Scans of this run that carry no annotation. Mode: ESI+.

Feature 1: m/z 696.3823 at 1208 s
696.378 | 999 / 682.232 | 261 / 503.141 | 242 / 650.737 | 238 / 512.235 | 219 / 147.079 | 192

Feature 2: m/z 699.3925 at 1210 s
696.878 | 999 / 696.369 | 555 / 697.360 | 428 / 697.866 | 224 / 155.071 | 202 / 504.102 | 194 / 635.071 | 186 / 609.355 | 175 / 147.115 | 172 / 578.786 | 167 / 409.191 | 164 / 674.632 | 159 / 599.828 | 156 / 459.464 | 154 / 663.338 | 154 / 695.864 | 148 / 697.808 | 135 / 654.640 | 119 / 677.837 | 116

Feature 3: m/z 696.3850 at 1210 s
652.696 | 999 / 645.853 | 854 / 694.042 | 738 / 694.850 | 652 / 618.698 | 637 / 689.387 | 579

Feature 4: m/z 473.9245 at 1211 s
471.911 | 999 / 472.240 | 735 / 143.085 | 213 / 432.501 | 172 / 223.066 | 154 / 144.085 | 142 / 160.046 | 137 / 233.066 | 137 / 161.044 | 127 / 346.124 | 117 / 439.900 | 117 / 227.100 | 115 / 390.178 | 115 / 471.237 | 113 / 335.190 | 110 / 437.245 | 110 / 364.804 | 108 / 417.200 | 105 / 187.044 | 103 / 396.865 | 101 / 416.234 | 101 / 439.858 | 101 / 450.436 | 101 / 333.888 | 98 / 459.869 | 96 / 392.809 | 91 / 470.238 | 83 / 462.190 | 79

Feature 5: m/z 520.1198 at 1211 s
324.070 | 999 / 518.112 | 960 / 517.936 | 374 / 203.036 | 311 / 325.080 | 268 / 518.279 | 264 / 342.080 | 257 / 326.070 | 256 / 498.475 | 222 / 486.897 | 220 / 486.562 | 205 / 344.076 | 180 / 516.934 | 164 / 205.039 | 155 / 484.806 | 155 / 263.115 | 140 / 297.060 | 135 / 487.235 | 129 / 508.590 | 125 / 189.037 | 124 / 343.077 | 122 / 296.048 | 121 / 509.261 | 117 / 506.591 | 114 / 345.084 | 112 / 326.109 | 109 / 327.068 | 108 / 518.601 | 104 / 492.209 | 101 / 502.816 | 101 / 211.028 | 98 / 289.101 | 98 / 424.457 | 94 / 499.533 | 90 / 255.050 | 89 / 442.022 | 89

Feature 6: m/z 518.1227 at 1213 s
324.069 | 999 / 342.082 | 485 / 325.077 | 438 / 326.066 | 431 / 203.035 | 279 / 205.035 | 231 / 344.083 | 143 / 486.561 | 133 / 343.083 | 133 / 297.058 | 125 / 296.054 | 102 / 484.563 | 93 / 168.065 | 85 / 345.077 | 59 / 176.025 | 57 / 486.900 | 55 / 204.043 | 54 / 206.045 | 54 / 487.226 | 53 / 516.271 | 52 / 298.057 | 47 / 255.050 | 45 / 515.936 | 45 / 297.113 | 45 / 327.067 | 45 / 289.096 | 44 / 324.021 | 44 / 197.030 | 43 / 402.351 | 42 / 485.230 | 42 / 499.480 | 42 / 479.557 | 41 / 186.061 | 40 / 262.097 | 40 / 474.917 | 40 / 474.956 | 39

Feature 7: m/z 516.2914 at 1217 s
324.067 | 999 / 342.080 | 537 / 326.064 | 230 / 203.039 | 184 / 486.902 | 127 / 297.056 | 112 / 486.556 | 104 / 471.175 | 98 / 344.079 | 96 / 324.127 | 94 / 151.972 | 89 / 513.717 | 89 / 468.805 | 87 / 416.855 | 86 / 343.079 | 85 / 351.865 | 83 / 479.807 | 83 / 485.235 | 83 / 457.297 | 82 / 469.455 | 81 / 487.251 | 81 / 495.249 | 81 / 325.077 | 80 / 484.567 | 80 / 409.351 | 78 / 430.914 | 78 / 514.264 | 78 / 158.093 | 77 / 299.063 | 77 / 323.894 | 77 / 487.574 | 77 / 361.840 | 76 / 388.882 | 76 / 443.966 | 76 / 476.889 | 76 / 421.825 | 74

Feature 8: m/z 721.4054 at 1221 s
718.372 | 999 / 718.881 | 820 / 719.381 | 531 / 136.082 | 371 / 628.440 | 371 / 448.927 | 366 / 581.832 | 330 / 342.908 | 316 / 409.174 | 312 / 384.933 | 307 / 410.958 | 307 / 415.128 | 307 / 663.668 | 302 / 414.751 | 298 / 591.206 | 298 / 615.332 | 298 / 302.875 | 293 / 575.281 | 289 / 612.770 | 284 / 384.091 | 279 / 467.790 | 279 / 470.292 | 279 / 345.154 | 275 / 497.145 | 275 / 584.400 | 270 / 664.257 | 270 / 485.590 | 266 / 717.853 | 266 / 268.134 | 261 / 574.056 | 261 / 610.887 | 261 / 369.903 | 252 / 386.918 | 220 / 129.105 | 202 / 703.342 | 202 / 133.085 | 192

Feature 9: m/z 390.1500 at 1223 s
284.073 | 999 / 199.024 | 853 / 293.081 | 713 / 275.069 | 599 / 262.081 | 340 / 194.126 | 303 / 214.067 | 286 / 171.001 | 273 / 186.994 | 264 / 115.038 | 257 / 141.017 | 252 / 196.974 | 242 / 223.070 | 235 / 179.102 | 227 / 321.097 | 220 / 156.977 | 218 / 303.082 | 212 / 147.011 | 210 / 195.132 | 207 / 282.891 | 203 / 165.089 | 200 / 173.009 | 200 / 126.004 | 196 / 242.065 | 183 / 151.075 | 178 / 97.030 | 168 / 214.983 | 166 / 232.996 | 163 / 142.999 | 159 / 123.011 | 152 / 152.991 | 149 / 123.038 | 147 / 271.089 | 147 / 285.042 | 147 / 139.972 | 146 / 193.122 | 146

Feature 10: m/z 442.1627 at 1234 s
248.111 | 999 / 266.121 | 480 / 249.114 | 177 / 267.116 | 175 / 344.849 | 170 / 233.084 | 137 / 359.809 | 113 / 300.872 | 103 / 412.851 | 103 / 361.247 | 99 / 289.915 | 94 / 357.369 | 94 / 387.868 | 94 / 408.841 | 94 / 365.906 | 92 / 368.020 | 92 / 310.900 | 90 / 355.178 | 90 / 272.852 | 89 / 224.072 | 87 / 419.506 | 87 / 243.861 | 86 / 282.135 | 86 / 342.384 | 86 / 357.862 | 86 / 414.832 | 86 / 329.881 | 84 / 384.934 | 84 / 413.497 | 84 / 368.676 | 83 / 379.845 | 83 / 421.128 | 83 / 270.886 | 82 / 371.874 | 82 / 394.174 | 82 / 370.172 | 80

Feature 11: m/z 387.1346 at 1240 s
356.088 | 999 / 328.078 | 327 / 221.043 | 261 / 299.076 | 232 / 191.071 | 225 / 330.091 | 180 / 300.886 | 163 / 364.914 | 162 / 330.883 | 140 / 295.096 | 139 / 283.890 | 138 / 357.087 | 133 / 354.056 | 127 / 327.081 | 126 / 339.087 | 126 / 310.068 | 124 / 300.084 | 123 / 253.051 | 120 / 272.895 | 119 / 233.903 | 117 / 310.872 | 114 / 350.871 | 112 / 328.886 | 111 / 311.868 | 109 / 329.083 | 107 / 274.917 | 104 / 299.900 | 102 / 301.074 | 102 / 193.087 | 99 / 273.060 | 96 / 281.899 | 96 / 192.081 | 93 / 219.067 | 92 / 250.040 | 91 / 326.061 | 91 / 222.050 | 90

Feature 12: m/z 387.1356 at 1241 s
356.087 | 999 / 328.078 | 417 / 357.084 | 250 / 329.079 | 224 / 250.048 | 205 / 299.073 | 195 / 300.084 | 175 / 221.042 | 167 / 310.070 | 160 / 327.070 | 157 / 294.086 | 130 / 267.100 | 125 / 311.071 | 114 / 192.078 | 110 / 219.069 | 110 / 295.095 | 107 / 296.100 | 99 / 282.880 | 94 / 197.038 | 82 / 318.900 | 82 / 358.090 | 82 / 253.043 | 78 / 330.090 | 75 / 249.033 | 73 / 300.894 | 73 / 193.088 | 71 / 328.883 | 70 / 364.909 | 69 / 285.071 | 69 / 368.882 | 69 / 329.884 | 60 / 166.033 | 60 / 231.743 | 59 / 104.051 | 58 / 251.050 | 58 / 315.049 | 53

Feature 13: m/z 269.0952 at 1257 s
130.064 | 999 / 241.065 | 656 / 243.060 | 613 / 230.050 | 544 / 263.095 | 500 / 231.057 | 475 / 232.864 | 456 / 239.980 | 441 / 227.085 | 416 / 242.061 | 382 / 172.064 | 372 / 212.929 | 338 / 250.859 | 338 / 197.035 | 333 / 161.050 | 328 / 186.935 | 323 / 215.052 | 323 / 109.991 | 313 / 143.083 | 304 / 159.083 | 304 / 249.051 | 304 / 145.926 | 299 / 180.973 | 294 / 128.948 | 289 / 266.989 | 289 / 118.064 | 284 / 187.026 | 284 / 188.068 | 279 / 219.928 | 279 / 124.002 | 264 / 224.876 | 260 / 257.973 | 260 / 97.988 | 255 / 145.084 | 255 / 257.998 | 255 / 132.080 | 250

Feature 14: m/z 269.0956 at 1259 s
130.065 | 999 / 171.064 | 433 / 250.862 | 382 / 257.988 | 367 / 170.065 | 328 / 155.994 | 325 / 230.045 | 280 / 267.001 | 265 / 242.077 | 259 / 188.082 | 241 / 213.039 | 241 / 127.993 | 238 / 231.051 | 208 / 226.023 | 199 / 230.923 | 199 / 259.079 | 199 / 132.084 | 193 / 154.070 | 193 / 226.917 | 193 / 103.060 | 184 / 185.043 | 184 / 236.039 | 184 / 216.053 | 181 / 221.929 | 178 / 238.888 | 175 / 201.020 | 172 / 224.886 | 168 / 160.098 | 162 / 249.920 | 159 / 214.037 | 153 / 227.079 | 153 / 118.066 | 150 / 131.068 | 150 / 134.945 | 150 / 186.030 | 150 / 186.062 | 147

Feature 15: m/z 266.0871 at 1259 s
130.066 | 999 / 241.064 | 743 / 259.076 | 462 / 212.034 | 380 / 188.073 | 374 / 124.009 | 274 / 230.051 | 248 / 159.093 | 237 / 132.083 | 224 / 97.992 | 195 / 205.101 | 195 / 146.061 | 184 / 201.101 | 165 / 115.058 | 160 / 242.071 | 142 / 142.063 | 132 / 231.049 | 129 / 215.045 | 127 / 131.065 | 120 / 187.087 | 118 / 183.087 | 116 / 170.060 | 114 / 155.999 | 110 / 118.064 | 107 / 225.042 | 107 / 128.043 | 106 / 257.989 | 106 / 243.039 | 102 / 232.049 | 99 / 189.070 | 98 / 112.006 | 95 / 237.057 | 94 / 160.094 | 88 / 125.863 | 85 / 257.089 | 84 / 247.104 | 83

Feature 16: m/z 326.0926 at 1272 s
291.118 | 999 / 249.083 | 249 / 292.116 | 242 / 258.057 | 192 / 290.111 | 192 / 290.900 | 182 / 244.027 | 170 / 309.059 | 150 / 285.281 | 137 / 287.052 | 120 / 246.036 | 118 / 291.892 | 117 / 265.052 | 114 / 209.062 | 108 / 230.926 | 106 / 164.036 | 101 / 311.057 | 100 / 285.048 | 98 / 282.896 | 93 / 111.115 | 87 / 310.388 | 85 / 212.871 | 83 / 297.906 | 83 / 141.025 | 81 / 287.904 | 81 / 292.858 | 80 / 194.905 | 78 / 227.874 | 78 / 236.909 | 76 / 245.030 | 76 / 218.894 | 74 / 250.094 | 73 / 289.053 | 73 / 230.071 | 66 / 312.050 | 64 / 223.076 | 63

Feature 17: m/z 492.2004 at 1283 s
350.117 | 999 / 143.082 | 783 / 174.059 | 382 / 128.052 | 221 / 492.195 | 209 / 147.089 | 187 / 351.118 | 175 / 132.079 | 101 / 130.050 | 92 / 144.079 | 88 / 218.092 | 70 / 115.055 | 69 / 175.057 | 69 / 261.101 | 65 / 304.114 | 65 / 205.047 | 63 / 376.828 | 59 / 132.041 | 56 / 417.833 | 56 / 189.068 | 55 / 392.838 | 55 / 314.850 | 52 / 368.895 | 52 / 306.114 | 48 / 160.042 | 48 / 175.082 | 48 / 262.089 | 47 / 146.062 | 46 / 100.039 | 46 / 255.118 | 44 / 352.109 | 44 / 448.850 | 43 / 412.833 | 41 / 316.848 | 40 / 216.076 | 39 / 356.835 | 39

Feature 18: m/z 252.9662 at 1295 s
234.950 | 999 / 198.931 | 690 / 216.941 | 642 / 235.945 | 167 / 194.910 | 162 / 217.945 | 151 / 158.929 | 143 / 236.946 | 136 / 199.937 | 123 / 185.897 | 116 / 127.944 | 113 / 221.924 | 111 / 195.920 | 110 / 230.923 | 106 / 214.912 | 91 / 212.914 | 79 / 233.061 | 79 / 203.888 | 72 / 250.903 | 72 / 136.949 | 70 / 163.962 | 70 / 153.991 | 69 / 237.241 | 68 / 182.916 | 66 / 232.931 | 66 / 215.890 | 64 / 239.936 | 64 / 200.936 | 63 / 192.937 | 58 / 213.919 | 58 / 164.930 | 57 / 204.924 | 57 / 140.918 | 56 / 186.918 | 55 / 217.925 | 55 / 208.931 | 54

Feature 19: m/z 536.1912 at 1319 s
143.082 | 999 / 350.115 | 328 / 160.044 | 292 / 394.108 | 220 / 128.053 | 175 / 174.059 | 148 / 147.091 | 103 / 333.089 | 82 / 492.186 | 80 / 536.184 | 78 / 132.079 | 76 / 144.084 | 75 / 351.120 | 63 / 115.052 | 62 / 132.045 | 56 / 213.064 | 50 / 201.067 | 46 / 395.105 | 44 / 279.123 | 42 / 396.105 | 42 / 114.036 | 39 / 133.049 | 39 / 352.119 | 39 / 262.101 | 39 / 377.147 | 36 / 218.091 | 35 / 173.070 | 35 / 175.055 | 34 / 304.113 | 33 / 376.101 | 32 / 100.039 | 26 / 259.070 | 26 / 494.188 | 26 / 217.046 | 26 / 289.106 | 26 / 189.071 | 25

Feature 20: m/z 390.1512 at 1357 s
284.072 | 999 / 199.021 | 954 / 293.079 | 839 / 275.068 | 645 / 302.130 | 549 / 214.067 | 488 / 171.000 | 415 / 194.133 | 382 / 196.009 | 369 / 177.999 | 354 / 181.009 | 326 / 152.982 | 314 / 217.120 | 303 / 281.061 | 303 / 149.096 | 278 / 153.095 | 273 / 251.060 | 271 / 253.076 | 271 / 187.012 | 258 / 189.009 | 258 / 205.021 | 258 / 223.070 | 253 / 192.072 | 248 / 351.014 | 238 / 320.864 | 233 / 282.890 | 228 / 285.078 | 223 / 177.122 | 220 / 368.878 | 220 / 214.107 | 212 / 265.077 | 212 / 306.999 | 212 / 336.912 | 210 / 346.904 | 210 / 159.030 | 207 / 183.065 | 205

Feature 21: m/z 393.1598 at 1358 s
199.022 | 999 / 217.118 | 721 / 218.128 | 160 / 181.007 | 143 / 186.999 | 115 / 205.059 | 106 / 233.086 | 104 / 194.124 | 102 / 275.062 | 91 / 163.003 | 88 / 368.869 | 84 / 214.070 | 83 / 350.009 | 82 / 179.121 | 79 / 193.115 | 75 / 251.101 | 75 / 214.985 | 74 / 332.845 | 73 / 177.133 | 71 / 216.065 | 70 / 238.151 | 66 / 349.364 | 63 / 149.094 | 62 / 370.288 | 62 / 214.097 | 61 / 217.028 | 61 / 360.864 | 61 / 152.080 | 60 / 196.016 | 60 / 293.066 | 59 / 319.924 | 59 / 170.998 | 58 / 197.010 | 58 / 207.064 | 58 / 326.094 | 58 / 351.869 | 58

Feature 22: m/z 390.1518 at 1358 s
199.022 | 999 / 275.069 | 579 / 284.076 | 534 / 196.053 | 428 / 302.127 | 402 / 293.075 | 401 / 217.120 | 388 / 214.068 | 312 / 205.063 | 302 / 223.073 | 238 / 111.043 | 220 / 233.084 | 205 / 153.092 | 190 / 149.099 | 180 / 135.080 | 167 / 187.003 | 162 / 141.016 | 156 / 310.910 | 156 / 303.131 | 155 / 251.094 | 153 / 113.024 | 147 / 98.984 | 146 / 171.005 | 140 / 214.108 | 140 / 178.005 | 135 / 187.051 | 133 / 368.877 | 132 / 179.109 | 130 / 281.110 | 129 / 177.129 | 128 / 142.019 | 126 / 276.063 | 123 / 181.009 | 116 / 215.075 | 116 / 214.988 | 115 / 262.081 | 112

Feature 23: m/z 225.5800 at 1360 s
214.070 | 999 / 223.072 | 713 / 205.063 | 290 / 166.958 | 266 / 215.076 | 195 / 199.048 | 179 / 174.064 | 174 / 184.972 | 173 / 138.962 | 157 / 183.064 | 144 / 173.027 | 129 / 149.096 | 128 / 207.981 | 126 / 170.059 | 119 / 161.058 | 116 / 135.074 | 114 / 179.103 | 110 / 97.030 | 107 / 153.099 | 106 / 176.060 | 106 / 194.129 | 99 / 108.957 | 97 / 119.048 | 92 / 215.029 | 90 / 110.969 | 88 / 209.043 | 87 / 126.973 | 86 / 177.124 | 82 / 161.092 | 81 / 213.057 | 80 / 136.952 | 79 / 193.127 | 79 / 219.027 | 77 / 192.069 | 75 / 200.050 | 75 / 164.127 | 74

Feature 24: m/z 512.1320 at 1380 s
398.078 | 999 / 399.077 | 259 / 400.078 | 138 / 182.024 | 135 / 137.034 | 110 / 460.798 | 104 / 426.809 | 99 / 414.928 | 93 / 436.133 | 91 / 450.829 | 91 / 237.035 | 87 / 321.889 | 87 / 399.809 | 85 / 340.895 | 83 / 461.810 | 83 / 486.812 | 83 / 152.991 | 81 / 378.264 | 79 / 410.836 | 77 / 365.821 | 76 / 446.832 | 71 / 432.827 | 69 / 160.038 | 65 / 239.047 | 64 / 438.802 | 64 / 240.045 | 60 / 277.106 | 60 / 332.856 | 57 / 392.803 | 57 / 452.067 | 57 / 494.837 | 56 / 183.024 | 55 / 456.809 | 55 / 474.835 | 52

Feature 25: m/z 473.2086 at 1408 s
446.390 | 999 / 430.830 | 906 / 429.285 | 879 / 430.039 | 879 / 354.125 | 852 / 390.154 | 852 / 336.373 | 826 / 327.145 | 773 / 358.821 | 759 / 386.440 | 759 / 411.103 | 759 / 310.897 | 733 / 257.095 | 693 / 350.854 | 666 / 376.880 | 640 / 351.379 | 613 / 239.074 | 546 / 346.160 | 533 / 413.875 | 533 / 447.851 | 520

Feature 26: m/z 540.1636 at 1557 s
398.077 | 999 / 182.025 | 475 / 165.064 | 430 / 399.080 | 286 / 239.043 | 170 / 171.060 | 118 / 162.057 | 73 / 160.048 | 70 / 400.073 | 65 / 183.027 | 65 / 498.492 | 59 / 143.077 | 58 / 166.067 | 56 / 200.029 | 54 / 428.851 | 52 / 480.487 | 52 / 446.859 | 50 / 489.484 | 50 / 498.554 | 49 / 314.091 | 49 / 507.498 | 49 / 464.877 | 47 / 279.065 | 47 / 270.086 | 46 / 289.090 | 46 / 498.987 | 45 / 358.081 | 43 / 277.098 | 42 / 180.074 | 40 / 381.108 | 40 / 507.995 | 39 / 296.073 | 38 / 326.091 | 37 / 338.923 | 37 / 392.819 | 37 / 393.831 | 36

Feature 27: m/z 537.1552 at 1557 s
398.078 | 999 / 182.025 | 450 / 165.062 | 321 / 239.043 | 228 / 171.061 | 207 / 399.080 | 122 / 160.043 | 107 / 296.079 | 91 / 358.079 | 83 / 415.120 | 82 / 350.100 | 67 / 162.055 | 65 / 458.128 | 61 / 270.082 | 60 / 166.062 | 58 / 143.082 | 52 / 143.027 | 50 / 466.107 | 50 / 183.028 | 48 / 387.099 | 47 / 494.297 | 47 / 468.111 | 43 / 174.055 | 42 / 242.078 | 41 / 468.783 | 41 / 124.082 | 40 / 451.512 | 40 / 497.503 | 40 / 175.056 | 39 / 336.005 | 39 / 165.096 | 38 / 359.067 | 38 / 482.789 | 38 / 499.136 | 38 / 517.517 | 38 / 288.072 | 38

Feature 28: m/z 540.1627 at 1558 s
398.077 | 999 / 182.023 | 431 / 165.064 | 341 / 171.060 | 273 / 399.080 | 228 / 239.041 | 157 / 143.083 | 129 / 162.055 | 116 / 498.488 | 108 / 181.032 | 86 / 184.020 | 85 / 464.871 | 81 / 166.067 | 79 / 358.085 | 75 / 400.075 | 72 / 507.494 | 72 / 296.074 | 65 / 392.829 | 58 / 428.859 | 57 / 332.867 | 55 / 353.429 | 54 / 324.109 | 54 / 196.037 | 51 / 342.122 | 51 / 270.075 | 50 / 183.029 | 48 / 242.072 | 48 / 143.020 | 45 / 323.088 | 45 / 150.969 | 42 / 172.060 | 40 / 368.876 | 40 / 374.826 | 40 / 298.067 | 40 / 314.853 | 40 / 289.112 | 39

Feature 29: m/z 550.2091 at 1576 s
143.082 | 999 / 160.043 | 697 / 408.123 | 618 / 409.123 | 258 / 376.096 | 238 / 201.066 | 207 / 333.090 | 186 / 259.070 | 175 / 218.027 | 135 / 200.036 | 128 / 178.086 | 125 / 115.047 | 101 / 334.089 | 99 / 206.082 | 98 / 518.162 | 92 / 260.070 | 87 / 144.086 | 80 / 508.802 | 77 / 161.042 | 76 / 137.982 | 75 / 465.295 | 75 / 274.113 | 71 / 290.077 | 71 / 265.950 | 69 / 391.301 | 69 / 289.096 | 68 / 284.125 | 67 / 152.058 | 66 / 502.790 | 66 / 474.478 | 65 / 117.056 | 64 / 272.058 | 64 / 296.895 | 63 / 395.848 | 63 / 399.230 | 63 / 507.817 | 63

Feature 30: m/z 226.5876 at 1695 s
215.076 | 999 / 206.072 | 246 / 197.065 | 240 / 216.071 | 146 / 149.096 | 133 / 175.072 | 122 / 110.976 | 109 / 182.935 | 104 / 166.962 | 102 / 184.967 | 94 / 156.975 | 92 / 138.959 | 84 / 207.984 | 82 / 191.937 | 77 / 166.064 | 74 / 224.998 | 72 / 141.947 | 70 / 188.092 | 70 / 164.917 | 68 / 210.941 | 68 / 121.021 | 66 / 192.072 | 65 / 174.929 | 62 / 137.095 | 61 / 176.057 | 60 / 185.061 | 60 / 177.129 | 59 / 144.055 | 57 / 163.114 | 57 / 217.084 | 57 / 142.952 | 55 / 173.933 | 55 / 177.015 | 55 / 186.983 | 54 / 215.027 | 54 / 217.065 | 54

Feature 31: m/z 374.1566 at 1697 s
276.074 | 999 / 285.083 | 536 / 199.021 | 422 / 187.007 | 234 / 267.071 | 223 / 277.083 | 161 / 206.066 | 155 / 97.031 | 149 / 141.019 | 145 / 205.015 | 124 / 181.013 | 122 / 307.117 | 117 / 215.073 | 115 / 196.011 | 115 / 191.143 | 112 / 254.082 | 90 / 245.041 | 90 / 197.059 | 86 / 161.095 | 85 / 233.005 | 84 / 110.975 | 84 / 289.115 | 83 / 305.099 | 81 / 152.985 | 78 / 365.133 | 77 / 287.090 | 76 / 113.024 | 72 / 214.985 | 70 / 275.105 | 70 / 196.974 | 70 / 115.041 | 68 / 153.016 | 68 / 126.973 | 67 / 197.082 | 67 / 162.070 | 66 / 259.100 | 65

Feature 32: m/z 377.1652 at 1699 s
199.022 | 999 / 181.010 | 133 / 200.026 | 111 / 277.083 | 92 / 206.071 | 69 / 267.070 | 68 / 187.006 | 56 / 287.098 | 56 / 152.985 | 53 / 276.076 | 53 / 285.082 | 52 / 201.124 | 50 / 277.113 | 49 / 196.013 | 48 / 159.073 | 45 / 215.076 | 45 / 97.027 | 43 / 162.996 | 42 / 197.020 | 40 / 214.982 | 36 / 144.980 | 36 / 264.079 | 36 / 151.972 | 35 / 124.997 | 35 / 173.052 | 35 / 175.006 | 34 / 177.126 | 34 / 248.069 | 34 / 110.976 | 33 / 116.043 | 33 / 196.978 | 32 / 289.111 | 32 / 201.032 | 32 / 202.132 | 32 / 114.966 | 30 / 138.971 | 30

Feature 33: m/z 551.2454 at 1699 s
285.082 | 999 / 374.151 | 420 / 276.075 | 340 / 374.651 | 215 / 215.076 | 207 / 294.087 | 153 / 264.076 | 130 / 206.069 | 128 / 267.070 | 108 / 284.028 | 97 / 141.018 | 89 / 286.084 | 84 / 196.012 | 76 / 197.064 | 74 / 375.151 | 69 / 182.018 | 67 / 373.088 | 67 / 170.996 | 65 / 187.005 | 65 / 365.650 | 64 / 351.086 | 62 / 265.074 | 59 / 365.147 | 56 / 214.987 | 55 / 347.108 | 54 / 97.030 | 50 / 393.122 | 48 / 233.000 | 45 / 191.144 | 45 / 275.020 | 43 / 356.137 | 42 / 247.057 | 42 / 305.100 | 42 / 175.007 | 41 / 149.092 | 41 / 277.084 | 41

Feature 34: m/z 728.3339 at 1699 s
374.149 | 999 / 377.158 | 589 / 285.082 | 359 / 374.650 | 353 / 276.078 | 219 / 373.096 | 214 / 199.023 | 201 / 462.164 | 167 / 267.074 | 161 / 378.159 | 116 / 375.153 | 107 / 462.670 | 94 / 215.076 | 92 / 264.072 | 83 / 141.017 | 73 / 393.118 | 63 / 411.132 | 63 / 196.010 | 57 / 187.009 | 56 / 286.081 | 56 / 206.071 | 53 / 205.021 | 51 / 301.139 | 48 / 463.176 | 47 / 365.143 | 46 / 551.227 | 46 / 374.099 | 45 / 375.112 | 45 / 294.087 | 41 / 376.148 | 40 / 467.135 | 40 / 178.006 | 40 / 347.119 | 39 / 284.026 | 38 / 191.146 | 37 / 137.098 | 34

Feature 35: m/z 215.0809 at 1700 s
206.071 | 999 / 110.975 | 852 / 107.049 | 699 / 197.064 | 664 / 98.975 | 500 / 135.073 | 433 / 108.958 | 408 / 163.112 | 388 / 121.063 | 360 / 126.975 | 284 / 201.062 | 259 / 187.006 | 254 / 138.968 | 248 / 203.032 | 246 / 175.008 | 241 / 201.120 | 205 / 199.042 | 195 / 177.124 | 180 / 159.011 | 175 / 105.068 | 170 / 202.059 | 170 / 127.063 | 167 / 211.079 | 167 / 184.079 | 165 / 159.076 | 157 / 166.063 | 157 / 198.089 | 157 / 121.036 | 155 / 144.044 | 155 / 161.127 | 155 / 152.055 | 152 / 155.913 | 150 / 168.054 | 150 / 193.012 | 150 / 207.017 | 150 / 132.057 | 147

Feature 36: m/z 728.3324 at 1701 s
374.149 | 999 / 377.156 | 653 / 374.652 | 395 / 285.081 | 382 / 276.075 | 310 / 199.022 | 283 / 373.096 | 248 / 462.167 | 164 / 267.071 | 145 / 378.159 | 113 / 375.151 | 108 / 462.667 | 79 / 196.012 | 78 / 376.150 | 74 / 187.005 | 71 / 197.065 | 69 / 206.070 | 65 / 294.089 | 62 / 551.732 | 62 / 463.160 | 60 / 141.017 | 57 / 411.131 | 53 / 179.144 | 50 / 393.117 | 49 / 551.238 | 42 / 264.075 | 41 / 165.012 | 40 / 319.153 | 38 / 375.650 | 33 / 284.028 | 32 / 215.075 | 32 / 181.007 | 31 / 275.012 | 31 / 255.054 | 31 / 412.133 | 31 / 115.038 | 30

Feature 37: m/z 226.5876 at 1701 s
215.075 | 999 / 206.071 | 498 / 197.065 | 403 / 110.975 | 120 / 135.079 | 64 / 203.036 | 54 / 126.969 | 50 / 107.046 | 48 / 209.157 | 45 / 117.068 | 43 / 157.063 | 39 / 166.958 | 39 / 128.989 | 39 / 176.060 | 38 / 112.987 | 37 / 163.111 | 36 / 98.975 | 35 / 216.077 | 34 / 201.064 | 33 / 184.968 | 33 / 130.967 | 32 / 136.991 | 31 / 138.962 | 31 / 149.096 | 31 / 177.127 | 30 / 138.990 | 30 / 219.065 | 28 / 191.145 | 25 / 211.045 | 25 / 221.038 | 25 / 125.990 | 25 / 145.063 | 25 / 153.057 | 25 / 95.052 | 24 / 120.943 | 23 / 171.071 | 23

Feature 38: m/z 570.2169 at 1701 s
402.127 | 999 / 393.122 | 422 / 481.140 | 245 / 403.127 | 209 / 258.038 | 193 / 395.125 | 183 / 234.035 | 164 / 392.064 | 163 / 502.102 | 161 / 304.056 | 153 / 223.993 | 143 / 185.002 | 141 / 183.991 | 138 / 371.074 | 131 / 252.029 | 130 / 243.048 | 128 / 264.064 | 128 / 383.049 | 127 / 270.954 | 124 / 227.064 | 119 / 300.062 | 119 / 170.997 | 118 / 192.993 | 117 / 152.983 | 112 / 320.027 | 109 / 292.045 | 108 / 301.082 | 108 / 394.117 | 108 / 390.102 | 107 / 235.072 | 104 / 399.124 | 104 / 188.006 | 101 / 475.132 | 101 / 200.989 | 98 / 346.982 | 96 / 239.055 | 95

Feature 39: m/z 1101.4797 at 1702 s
747.289 | 999 / 569.150 | 837 / 402.125 | 675 / 391.017 | 602 / 393.121 | 530 / 748.292 | 530 / 551.138 | 322 / 509.120 | 315 / 749.288 | 301 / 747.805 | 295 / 481.139 | 285 / 411.129 | 282 / 748.796 | 254 / 570.179 | 236 / 330.990 | 233 / 570.143 | 229 / 275.005 | 196 / 479.118 | 196 / 747.784 | 194 / 404.124 | 179 / 403.133 | 169 / 489.130 | 164 / 553.153 | 157 / 924.900 | 152 / 658.242 | 147 / 453.144 | 145 / 925.374 | 143 / 480.120 | 140 / 371.063 | 134 / 285.076 | 131 / 482.141 | 129 / 924.355 | 127 / 570.169 | 124 / 311.018 | 118 / 394.123 | 118 / 312.041 | 117

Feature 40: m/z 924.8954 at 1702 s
922.011 | 999 / 402.125 | 244 / 570.207 | 235 / 923.009 | 220 / 393.126 | 175 / 570.711 | 128 / 747.290 | 128 / 571.210 | 111 / 747.779 | 96 / 748.300 | 81 / 403.124 | 71 / 350.121 | 62 / 394.126 | 57 / 304.050 | 49 / 922.160 | 49 / 341.127 | 48 / 384.114 | 47 / 750.754 | 47 / 571.719 | 42 / 399.162 | 39 / 384.172 | 38 / 749.763 | 35 / 373.266 | 34 / 393.695 | 32 / 282.040 | 32 / 393.268 | 31 / 363.107 | 31 / 375.073 | 31 / 479.153 | 31 / 235.956 | 30 / 371.066 | 30 / 331.070 | 30 / 383.048 | 30 / 488.950 | 30 / 395.124 | 29 / 402.728 | 29

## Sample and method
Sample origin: Homo sapiens
Mass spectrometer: maXis
Study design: Metabolomics of human cystic fibrosis lung tissue samples analysed by mass spectrometry.
Method: maXis instrument
Clinical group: cystic fibrosis
Material: lung tissue
Title: CysticFibrosis LungTissue
